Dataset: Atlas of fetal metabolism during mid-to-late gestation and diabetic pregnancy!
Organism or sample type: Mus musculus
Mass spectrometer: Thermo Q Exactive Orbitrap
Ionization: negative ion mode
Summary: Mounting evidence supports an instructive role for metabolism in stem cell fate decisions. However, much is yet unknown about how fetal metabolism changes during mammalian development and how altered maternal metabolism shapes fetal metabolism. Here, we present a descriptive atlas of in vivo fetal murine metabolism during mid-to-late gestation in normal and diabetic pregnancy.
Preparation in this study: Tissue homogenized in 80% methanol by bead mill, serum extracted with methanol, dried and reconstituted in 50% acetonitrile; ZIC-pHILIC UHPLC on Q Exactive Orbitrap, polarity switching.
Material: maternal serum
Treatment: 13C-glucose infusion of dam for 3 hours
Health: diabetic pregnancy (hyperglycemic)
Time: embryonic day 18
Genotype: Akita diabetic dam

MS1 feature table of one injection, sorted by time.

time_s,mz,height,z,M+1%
342,152.9941,4.7e5,-,-
342,294.9919,4.6e5,1,7
342,128.0700,3.2e5,-,-
342,173.0551,2.7e5,1,15
342,433.1206,1.4e5,1,20
342,293.9958,1.2e5,-,-
342,215.0546,1.0e5,-,-
342,450.9779,1.0e5,-,-
342,435.0871,9.1e4,-,-
342,388.0794,8.2e4,-,-
342,116.0849,6.6e4,-,-
342,379.0992,6.3e4,-,-
342,379.9907,5.3e4,-,-
342,116.0666,4.6e4,-,-
342,454.1480,3.7e4,-,-
342,375.0207,3.5e4,-,-
342,324.9916,3.2e4,-,-
342,432.1050,3.1e4,-,-
342,458.9639,2.8e4,-,-
342,286.9902,2.6e4,-,-
342,329.0861,2.6e4,-,-
342,267.0497,2.6e4,-,-
342,318.9947,2.5e4,-,-
342,402.9686,2.5e4,-,-
342,129.0126,2.5e4,-,-
342,412.1075,2.4e4,-,-
345,239.5653,2.7e5,2,15
345,372.9689,2.3e5,1,18
345,76.9684,1.4e5,-,-
345,632.1703,1.1e5,1,42
345,182.9543,8.6e4,-,-
345,265.0430,7.8e4,-,-
345,371.9726,6.6e4,-,-
345,233.0765,6.1e4,-,-
345,397.0634,3.6e4,-,-
345,197.0109,3.5e4,-,-
345,326.9823,3.3e4,-,-
345,143.0445,2.7e4,-,-
345,174.9761,2.6e4,-,-
345,223.0268,2.6e4,-,-
345,213.0003,2.2e4,-,-
345,181.0350,2.0e4,-,-
348,480.1379,3.3e5,1,17
348,206.0452,1.1e5,-,-
348,254.0142,1.1e5,-,-
348,250.0353,9.6e4,-,-
348,165.0751,8.3e4,-,-
348,502.1198,4.8e4,-,-
348,151.0244,4.0e4,-,-
348,192.0864,3.4e4,-,-
348,306.0566,3.4e4,-,-
348,125.0339,3.2e4,-,-
348,364.9832,3.2e4,-,-
348,390.9797,2.6e4,-,-
348,377.1404,2.5e4,-,-
348,326.9594,2.2e4,-,-
348,290.0278,1.6e4,-,-
351,168.0762,4.1e5,1,8
351,171.0760,4.4e4,-,-
351,152.0005,4.3e4,-,-
351,298.9121,4.1e4,-,-
351,235.9522,4.1e4,-,-
351,283.0767,4.0e4,-,-
351,253.0917,3.9e4,-,-
351,185.0262,3.6e4,-,-
351,209.0891,3.0e4,-,-
351,95.0035,3.0e4,-,-
351,188.9378,2.9e4,-,-
351,134.9714,2.8e4,-,-
351,208.0687,2.8e4,-,-
351,166.1095,2.3e4,-,-
351,257.9234,2.3e4,-,-
351,233.1016,2.2e4,-,-
351,470.0066,1.7e4,-,-
351,275.9339,1.7e4,-,-
354,108.0277,4.6e4,-,-
354,302.0537,4.5e4,-,-
354,114.0864,3.4e4,-,-
354,342.0414,2.9e4,-,-
354,784.1459,2.1e4,-,-
354,157.0239,1.9e4,-,-
357,217.1066,4.0e5,1,10
357,187.1072,3.5e5,1,10
357,105.0177,3.4e5,1,8
357,149.0438,2.8e5,1,6
357,182.8983,9.1e4,-,-
357,331.0895,7.0e4,-,-
357,184.9663,5.7e4,-,-
357,353.0713,4.1e4,-,-
357,182.9737,3.6e4,-,-
357,320.0880,2.5e4,-,-
357,117.0658,2.5e4,-,-
357,411.0876,2.3e4,-,-
357,251.0026,2.2e4,-,-
357,182.9760,2.0e4,-,-
357,283.0284,1.7e4,-,-
360,177.0389,2.5e5,1,20
360,249.0061,2.0e5,-,-
360,402.0917,1.2e5,-,-
360,96.9757,9.0e4,-,-
360,258.9197,7.1e4,-,-
360,342.1324,6.7e4,-,-
360,304.0095,5.7e4,-,-
360,140.9846,4.7e4,-,-
360,160.0057,4.7e4,-,-
360,293.0623,4.6e4,-,-
360,178.0162,4.5e4,-,-
360,114.0675,4.1e4,-,-
360,180.0493,4.0e4,-,-
360,356.0822,3.5e4,-,-
360,114.0221,3.4e4,-,-
360,281.0127,2.9e4,-,-
360,406.9003,2.7e4,-,-
360,308.0560,2.5e4,-,-
360,305.0612,2.4e4,-,-
360,116.0158,2.2e4,-,-
360,183.0588,2.0e4,-,-
360,304.9795,1.9e4,-,-
360,174.9454,1.6e4,-,-
364,391.1527,5.9e5,1,18
364,300.0380,2.5e5,1,10
364,305.0099,1.6e5,-,-
364,334.1005,1.5e5,-,-
364,128.0085,1.2e5,-,-
364,242.0397,1.0e5,-,-
364,153.0263,9.1e4,-,-
364,336.8968,8.7e4,-,-
364,263.0985,8.6e4,-,-
364,140.0700,7.3e4,-,-
364,413.1344,6.6e4,-,-
364,218.0210,5.7e4,-,-
364,212.0218,5.5e4,-,-
364,180.0383,5.1e4,-,-
364,586.1753,5.1e4,-,-
364,333.0106,4.7e4,-,-
364,155.0002,4.3e4,-,-
364,285.0803,4.1e4,-,-
364,180.0004,4.0e4,-,-
364,300.0251,3.6e4,-,-
364,145.0601,3.2e4,-,-
364,114.0421,3.2e4,-,-
364,602.2396,2.8e4,-,-
364,869.8083,2.7e4,-,-
364,545.1871,2.6e4,-,-
364,139.0053,2.5e4,-,-
364,369.1759,2.2e4,-,-
364,461.9746,2.1e4,-,-
364,164.9534,2.0e4,-,-
364,94.9819,1.9e4,-,-
364,317.1103,1.8e4,-,-
364,351.9817,1.8e4,-,-
364,335.9004,1.7e4,-,-
364,968.1244,1.7e4,-,-
367,202.0470,5.5e5,1,10
367,354.0301,3.5e5,1,12
367,151.0595,3.1e5,1,19
367,312.1187,2.3e5,1,16
367,399.0943,1.3e5,1,23
367,405.1023,9.5e4,-,-
367,361.1390,9.1e4,-,-
367,594.2073,7.6e4,-,-
367,114.0180,5.1e4,-,-
367,324.0708,5.0e4,-,-
367,154.0694,3.9e4,-,-
367,163.0384,3.8e4,-,-
367,401.1544,3.1e4,-,-
367,178.0530,3.0e4,-,-
367,372.0917,3.0e4,-,-
367,156.0763,2.5e4,-,-
367,308.0116,2.4e4,-,-
367,421.0760,2.4e4,-,-
367,174.0758,2.4e4,-,-
367,244.1177,2.2e4,-,-
367,181.0618,2.2e4,-,-
367,251.0662,2.0e4,-,-
367,427.0839,2.0e4,-,-
367,310.1282,1.9e4,-,-
367,276.0532,1.8e4,-,-
367,369.1083,1.6e4,-,-
367,113.0591,1.6e4,-,-
367,211.0597,1.6e4,-,-
370,229.0468,2.2e5,1,9
370,252.1076,1.7e5,1,10
370,362.0758,1.0e5,-,-
370,277.0850,8.6e4,-,-
370,220.0811,7.7e4,-,-
370,159.0758,7.4e4,-,-
370,215.0911,6.0e4,-,-
370,141.0652,5.5e4,-,-
370,180.5336,4.9e4,-,-
370,522.2428,3.9e4,-,-
370,966.2318,3.9e4,3,167
370,544.2247,3.8e4,-,-
370,869.7084,3.4e4,-,-
370,295.0828,3.3e4,-,-
370,144.0649,2.8e4,-,-
370,246.0970,2.5e4,-,-
370,870.0093,2.3e4,-,-
370,258.0137,2.3e4,-,-
370,247.0811,2.2e4,-,-
